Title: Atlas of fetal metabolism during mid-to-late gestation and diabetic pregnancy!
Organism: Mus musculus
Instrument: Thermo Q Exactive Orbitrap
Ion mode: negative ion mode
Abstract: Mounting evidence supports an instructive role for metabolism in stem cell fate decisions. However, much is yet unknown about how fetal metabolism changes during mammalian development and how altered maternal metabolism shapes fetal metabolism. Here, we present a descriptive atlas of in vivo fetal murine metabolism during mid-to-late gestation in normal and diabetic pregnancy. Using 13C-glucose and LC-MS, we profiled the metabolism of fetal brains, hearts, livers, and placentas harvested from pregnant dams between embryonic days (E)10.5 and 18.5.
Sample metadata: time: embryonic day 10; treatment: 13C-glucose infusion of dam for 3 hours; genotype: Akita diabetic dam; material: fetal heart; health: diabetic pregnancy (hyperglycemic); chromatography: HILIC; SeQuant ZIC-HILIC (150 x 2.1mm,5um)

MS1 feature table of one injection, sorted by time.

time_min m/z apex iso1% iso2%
5.62 240.1424 1.4e4 - -
5.68 632.1487 8.6e4 - -
5.68 353.0398 6.9e4 - -
5.68 116.0572 6.0e4 - -
5.68 116.0734 5.1e4 - -
5.68 116.0850 3.8e4 - -
5.68 182.9737 3.4e4 - -
5.68 116.0768 3.3e4 - -
5.68 157.0240 2.9e4 - -
5.68 354.0694 2.7e4 - -
5.68 339.1987 2.0e4 - -
5.73 443.1058 1.4e5 15 -
5.73 349.0894 1.2e5 - -
5.73 420.1263 1.1e5 - -
5.73 150.0406 8.2e4 - -
5.73 388.0802 7.5e4 - -
5.73 127.0749 6.0e4 - -
5.73 261.0113 4.6e4 - -
5.73 437.1676 4.0e4 - -
5.73 373.1003 3.0e4 - -
5.73 351.0700 2.8e4 - -
5.73 377.0839 2.6e4 - -
5.73 480.1121 2.5e4 - -
5.73 202.0708 2.4e4 - -
5.73 375.0213 2.1e4 - -
5.73 432.1059 2.1e4 - -
5.73 106.0211 2.0e4 - -
5.73 422.1420 2.0e4 - -
5.73 218.0450 1.8e4 - -
5.73 238.0936 1.6e4 - -
5.78 233.0768 1.4e5 15 13
5.78 189.0755 1.3e5 - -
5.78 379.0997 8.7e4 - -
5.78 152.5331 8.1e4 - -
5.78 173.0553 7.3e4 - -
5.78 143.0447 7.2e4 - -
5.78 436.1316 5.7e4 35 -
5.78 267.0503 5.4e4 - -
5.78 556.1354 3.7e4 - -
5.78 438.1385 3.5e4 - -
